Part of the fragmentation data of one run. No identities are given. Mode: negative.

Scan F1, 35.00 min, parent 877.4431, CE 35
686.432 <2>
716.514 <2>
759.509 <3>
789.421 <15>
803.644 <9>
815.461 <6>
833.453 <100>
846.698 <3>
847.511 <10>
858.488 <3>
859.560 <15>

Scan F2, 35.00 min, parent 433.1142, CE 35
277.211 <3>
285.234 <5>
302.279 <3>
313.136 <100>
327.195 <2>
343.200 <31>
355.026 <3>
385.173 <2>
388.174 <4>
389.291 <4>
391.316 <3>
397.123 <2>
414.202 <3>
415.159 <10>
416.303 <13>

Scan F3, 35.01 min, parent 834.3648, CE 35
451.322 <3>
815.722 <22>
816.417 <100>

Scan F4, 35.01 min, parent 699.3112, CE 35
371.329 <4>
401.264 <4>
526.328 <2>
638.402 <2>
653.379 <3>
656.449 <4>
657.431 <3>
665.517 <4>
671.500 <3>
682.435 <15>
683.413 <100>

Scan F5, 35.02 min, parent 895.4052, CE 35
833.427 <3>
859.391 <3>
877.388 <100>

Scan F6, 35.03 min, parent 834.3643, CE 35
798.450 <2>
815.596 <19>
816.381 <100>

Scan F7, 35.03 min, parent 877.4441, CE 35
686.424 <3>
759.486 <2>
789.418 <20>
803.476 <8>
815.568 <6>
833.406 <100>
847.520 <10>
858.368 <3>
859.446 <15>

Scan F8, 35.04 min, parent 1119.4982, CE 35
520.445 <13>
536.267 <13>
555.293 <2>
634.219 <8>
648.324 <11>
666.313 <6>
710.450 <6>
780.467 <4>
790.367 <3>
798.575 <6>
825.560 <3>
842.442 <6>
968.453 <2>
1030.454 <3>
1039.721 <7>
1040.651 <16>
1057.465 <97>
1058.341 <12>
1075.451 <100>
1083.685 <6>
1084.618 <8>
1085.594 <4>
1100.737 <29>
1101.434 <47>
1102.508 <49>

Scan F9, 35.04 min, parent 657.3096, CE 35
369.372 <5>
413.284 <5>
449.329 <6>
450.349 <3>
527.245 <2>
577.367 <9>
578.439 <5>
595.378 <75>
596.460 <38>
613.332 <83>
614.397 <40>
621.326 <5>
622.372 <4>
627.501 <2>
639.342 <100>
640.344 <63>

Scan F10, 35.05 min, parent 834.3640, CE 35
815.647 <14>
816.418 <100>

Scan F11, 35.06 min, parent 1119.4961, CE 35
519.288 <3>
520.362 <15>
536.362 <12>
538.420 <3>
555.327 <4>
634.284 <12>
648.400 <13>
666.411 <14>
710.320 <7>
728.305 <2>
746.483 <2>
780.468 <5>
781.519 <2>
798.436 <6>
825.228 <2>
842.452 <11>
986.582 <2>
1030.598 <4>
1039.426 <3>
1040.540 <13>
1057.440 <100>
1058.489 <18>
1075.522 <95>
1083.542 <5>
1084.487 <10>
1100.766 <24>
1101.489 <57>
1102.490 <62>

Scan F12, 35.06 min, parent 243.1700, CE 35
130.059 <41>
199.123 <100>

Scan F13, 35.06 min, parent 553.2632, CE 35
278.267 <3>
299.274 <2>
329.154 <3>
333.322 <4>
377.259 <4>
505.273 <14>
523.325 <100>
534.554 <2>
535.349 <15>

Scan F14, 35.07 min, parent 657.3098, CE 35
369.407 <5>
413.373 <4>
449.396 <6>
493.334 <2>
527.417 <3>
577.325 <8>
578.396 <3>
595.340 <79>
596.343 <29>
613.365 <87>
614.385 <28>
621.317 <4>
622.368 <2>
627.359 <3>
639.319 <100>
640.343 <48>

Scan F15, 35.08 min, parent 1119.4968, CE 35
520.481 <11>
536.411 <12>
555.019 <2>
564.359 <2>
617.485 <4>
634.317 <18>
648.389 <5>
666.399 <16>
684.469 <2>
710.372 <6>
762.377 <2>
780.427 <6>
798.438 <3>
842.502 <9>
867.639 <3>
986.543 <2>
1039.894 <5>
1040.511 <11>
1057.440 <80>
1058.526 <20>
1075.527 <100>
1083.766 <4>
1084.499 <8>
1095.064 <5>
1101.367 <63>
1102.494 <51>

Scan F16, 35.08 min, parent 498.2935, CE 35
397.454 <4>
454.361 <100>

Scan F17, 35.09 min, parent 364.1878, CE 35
180.114 <2>
259.242 <3>
277.190 <29>
302.239 <11>
320.286 <5>
334.232 <100>
346.262 <6>

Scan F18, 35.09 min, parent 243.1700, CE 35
129.988 <39>
199.141 <100>

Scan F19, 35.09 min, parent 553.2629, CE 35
278.129 <2>
299.276 <3>
329.218 <3>
333.248 <4>
377.303 <4>
505.367 <15>
508.386 <2>
523.347 <100>
534.267 <3>
535.274 <17>

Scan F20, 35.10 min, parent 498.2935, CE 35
397.430 <4>
454.315 <100>

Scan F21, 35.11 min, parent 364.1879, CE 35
259.262 <3>
277.181 <29>
302.288 <11>
320.327 <4>
334.308 <100>
346.202 <5>

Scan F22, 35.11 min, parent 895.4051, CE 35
860.331 <3>
866.269 <2>
877.422 <56>
878.400 <100>

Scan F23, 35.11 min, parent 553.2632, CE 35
278.209 <3>
299.194 <3>
329.193 <3>
333.228 <4>
377.295 <4>
505.267 <16>
508.307 <3>
523.320 <100>
534.483 <2>
535.327 <17>

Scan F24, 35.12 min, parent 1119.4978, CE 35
520.390 <12>
521.357 <3>
536.357 <12>
537.428 <3>
634.252 <10>
648.384 <11>
649.363 <3>
666.379 <11>
710.469 <12>
711.449 <3>
780.374 <6>
798.346 <5>
825.319 <3>
842.394 <8>
1039.582 <3>
1040.503 <10>
1041.466 <6>
1057.445 <68>
1058.444 <59>
1059.333 <7>
1075.413 <94>
1076.591 <39>
1083.543 <4>
1084.442 <14>
1085.453 <5>
1101.479 <59>
1102.427 <100>
1103.441 <28>

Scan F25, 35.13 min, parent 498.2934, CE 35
397.429 <4>
454.327 <100>

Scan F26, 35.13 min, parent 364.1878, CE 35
259.219 <3>
277.272 <33>
302.301 <12>
320.345 <4>
334.232 <100>
346.294 <6>

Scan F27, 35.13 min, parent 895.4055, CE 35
834.371 <4>
860.365 <2>
877.639 <46>
878.438 <100>
879.468 <2>

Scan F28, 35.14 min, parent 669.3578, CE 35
238.194 <2>
242.207 <3>
282.296 <5>
356.391 <2>
378.374 <6>
396.409 <68>
408.342 <11>
426.364 <51>
480.401 <4>
493.309 <27>
505.302 <5>
523.298 <47>
552.381 <5>
553.523 <13>
554.471 <9>
621.388 <13>
622.453 <9>
624.380 <4>
625.487 <7>
633.451 <3>
634.323 <3>
639.410 <100>
650.508 <11>
651.451 <37>
652.379 <56>

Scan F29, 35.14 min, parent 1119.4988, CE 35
520.370 <12>
536.320 <8>
537.244 <4>
538.331 <4>
634.269 <8>
635.320 <4>
648.233 <11>
649.365 <3>
666.466 <12>
667.456 <6>
710.352 <9>
780.279 <4>
798.526 <3>
808.560 <3>
842.284 <7>
843.303 <3>
1040.443 <10>
1041.471 <5>
1057.494 <64>
1058.445 <62>
1059.499 <8>
1075.464 <68>
1076.565 <52>
1084.455 <12>
1085.459 <9>
1101.535 <70>
1102.457 <100>
1103.431 <42>

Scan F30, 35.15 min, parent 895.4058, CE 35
834.528 <3>
877.567 <41>
878.544 <100>

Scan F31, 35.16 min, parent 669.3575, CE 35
225.181 <2>
242.088 <3>
282.255 <5>
356.262 <4>
396.322 <65>
408.388 <9>
411.377 <3>
426.270 <53>
480.447 <3>
493.356 <33>
505.260 <4>
523.301 <45>
553.441 <7>
554.411 <7>
621.336 <16>
622.434 <6>
624.375 <3>
625.437 <6>
634.518 <2>
638.426 <3>
639.442 <100>
650.383 <4>
651.437 <38>
652.440 <45>
659.611 <2>

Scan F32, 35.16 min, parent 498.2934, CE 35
397.386 <4>
454.375 <100>
455.377 <48>

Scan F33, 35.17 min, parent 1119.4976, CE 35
520.348 <17>
521.292 <5>
536.230 <11>
537.359 <3>
634.304 <7>
648.304 <10>
649.297 <4>
666.493 <11>
667.463 <4>
710.335 <9>
780.234 <4>
798.409 <6>
808.461 <4>
842.427 <9>
843.385 <4>
1040.384 <14>
1041.490 <5>
1057.468 <75>
1058.430 <55>
1059.507 <9>
1075.440 <85>
1076.480 <44>
1083.657 <3>
1084.466 <17>
1085.368 <7>
1101.652 <87>
1102.477 <100>
1103.427 <28>

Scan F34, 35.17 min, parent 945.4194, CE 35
541.394 <17>
559.434 <4>
652.452 <9>
670.476 <17>
781.287 <3>
872.062 <2>
883.522 <2>
891.390 <2>
900.631 <4>
909.478 <18>
910.554 <17>
926.731 <48>
927.501 <80>
928.419 <100>

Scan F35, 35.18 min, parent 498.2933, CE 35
397.368 <4>
398.369 <2>
454.391 <100>
455.317 <72>

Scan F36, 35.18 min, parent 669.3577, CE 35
225.032 <3>
242.201 <2>
282.229 <2>
356.338 <4>
378.343 <5>
396.361 <64>
408.455 <9>
411.409 <3>
426.335 <52>
480.312 <4>
493.332 <26>
505.348 <6>
523.294 <43>
553.236 <9>
554.497 <4>
621.437 <15>
622.344 <8>
624.538 <4>
625.459 <4>
633.291 <2>
634.407 <2>
639.426 <100>
651.283 <34>
652.458 <56>

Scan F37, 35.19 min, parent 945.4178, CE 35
541.386 <11>
559.391 <4>
652.526 <6>
670.509 <14>
688.578 <2>
799.418 <3>
891.827 <2>
900.700 <2>
908.765 <3>
909.457 <12>
910.428 <11>
926.581 <26>
927.526 <100>
928.497 <91>

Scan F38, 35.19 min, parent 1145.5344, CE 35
508.251 <2>
772.804 <2>
839.456 <2>
883.417 <3>
981.765 <5>
1065.322 <5>
1082.670 <2>
1083.443 <8>
1109.323 <44>
1110.127 <3>
1126.421 <41>
1127.538 <100>
1128.667 <5>

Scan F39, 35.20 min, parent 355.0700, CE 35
126.960 <8>
127.987 <3>
129.061 <5>
131.020 <2>
146.944 <5>
173.079 <2>
191.063 <100>
209.106 <31>
280.110 <3>
281.162 <6>
310.839 <6>
337.181 <16>

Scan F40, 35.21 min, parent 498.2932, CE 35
397.371 <5>
454.379 <100>
455.338 <54>

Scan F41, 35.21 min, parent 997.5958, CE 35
481.437 <3>
552.203 <4>
556.353 <2>
591.540 <3>
763.161 <2>
819.508 <3>
837.504 <6>
838.559 <2>
849.390 <4>
850.401 <4>
867.438 <24>
868.616 <13>
881.472 <4>
882.463 <5>
935.521 <6>
949.170 <4>
951.019 <2>
952.682 <6>
953.579 <12>
954.476 <3>
961.473 <8>
966.027 <3>
966.691 <8>
967.597 <11>
968.424 <2>
978.562 <56>
979.575 <100>
980.467 <3>

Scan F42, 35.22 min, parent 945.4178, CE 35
484.249 <2>
511.352 <3>
541.420 <12>
652.339 <6>
670.328 <16>
799.257 <2>
909.443 <13>
910.400 <10>
926.594 <15>
927.492 <85>
928.406 <100>

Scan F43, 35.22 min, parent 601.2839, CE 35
356.283 <2>
380.252 <16>
398.268 <3>
454.325 <11>
472.098 <2>
508.263 <3>
526.306 <3>
538.382 <8>
539.460 <6>
556.369 <11>
557.435 <6>
564.393 <5>
565.370 <12>
570.616 <2>
582.529 <94>
583.396 <100>
584.399 <5>
592.693 <2>

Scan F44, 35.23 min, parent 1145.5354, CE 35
588.434 <3>
1065.582 <2>
1082.558 <4>
1083.558 <3>
1108.656 <5>
1109.551 <33>
1110.481 <4>
1126.667 <60>
1127.523 <100>
1128.494 <2>

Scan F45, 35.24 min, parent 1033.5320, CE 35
450.244 <2>
468.288 <3>
494.467 <3>
605.362 <85>
606.383 <2>
623.466 <4>
734.364 <3>
849.482 <7>
860.490 <3>
878.498 <10>
896.546 <6>
971.553 <5>
997.545 <14>
1015.506 <100>

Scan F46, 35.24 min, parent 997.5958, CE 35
437.178 <4>
552.430 <9>
557.432 <4>
571.309 <4>
591.387 <3>
612.663 <5>
623.297 <3>
641.465 <3>
679.589 <6>
734.446 <3>
849.583 <3>
850.665 <8>
856.305 <4>
864.430 <3>
868.654 <14>
870.589 <5>
881.690 <4>
882.753 <3>
891.589 <3>
917.856 <4>
951.945 <13>
953.466 <9>
962.315 <4>
967.518 <16>
968.581 <12>
978.591 <4>
979.532 <100>
980.358 <8>

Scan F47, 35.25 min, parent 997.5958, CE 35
498.212 <2>
553.350 <7>
777.514 <3>
849.298 <2>
850.379 <2>
865.323 <2>
866.384 <3>
868.389 <5>
869.421 <3>
883.703 <3>
935.554 <4>
936.723 <4>
950.596 <2>
951.672 <3>
953.529 <5>
954.447 <12>
956.808 <3>
961.518 <2>
962.449 <9>
963.475 <4>
967.566 <8>
968.534 <90>
979.702 <53>
980.499 <100>
981.370 <8>

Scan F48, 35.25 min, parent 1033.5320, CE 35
468.357 <4>
469.383 <3>
495.444 <2>
605.376 <37>
606.471 <68>
607.427 <31>
623.436 <2>
624.423 <4>
625.349 <2>
850.528 <4>
851.572 <5>
861.604 <3>
862.557 <2>
878.448 <2>
879.571 <12>
880.513 <9>
897.525 <5>
898.621 <6>
955.668 <2>
972.540 <4>
973.730 <5>
998.546 <9>
999.547 <14>
1015.933 <5>
1016.583 <65>
1017.529 <100>
1018.449 <2>

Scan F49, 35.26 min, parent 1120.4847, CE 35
536.348 <2>
648.432 <4>
764.485 <2>
780.571 <2>
825.573 <3>
842.302 <3>
1040.218 <6>
1057.433 <10>
1058.405 <19>
1059.470 <5>
1075.636 <21>
1076.647 <16>
1083.901 <4>
1084.516 <7>
1085.191 <4>
1101.645 <31>
1102.404 <100>
1103.480 <14>

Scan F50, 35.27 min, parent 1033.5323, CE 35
450.243 <2>
468.428 <3>
494.438 <3>
605.389 <84>
623.499 <5>
849.555 <7>
860.551 <3>
878.487 <11>
896.574 <5>
971.597 <5>
997.532 <15>
1015.499 <100>
1016.481 <2>

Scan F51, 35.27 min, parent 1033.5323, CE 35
450.284 <3>
468.407 <6>
494.391 <4>
605.429 <100>
606.394 <54>
623.434 <5>
624.480 <3>
849.442 <8>
850.640 <6>
860.475 <3>
861.552 <2>
878.576 <13>
879.529 <11>
896.532 <5>
897.520 <5>
971.568 <3>
972.626 <4>
997.502 <13>
998.633 <14>
1015.546 <83>
1016.536 <98>

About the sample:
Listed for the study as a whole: food metagenome, blank sample
Acquired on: LTQ-FT (Thermo Fisher Scientific)
This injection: food: Natto; organism: food metagenome
Study: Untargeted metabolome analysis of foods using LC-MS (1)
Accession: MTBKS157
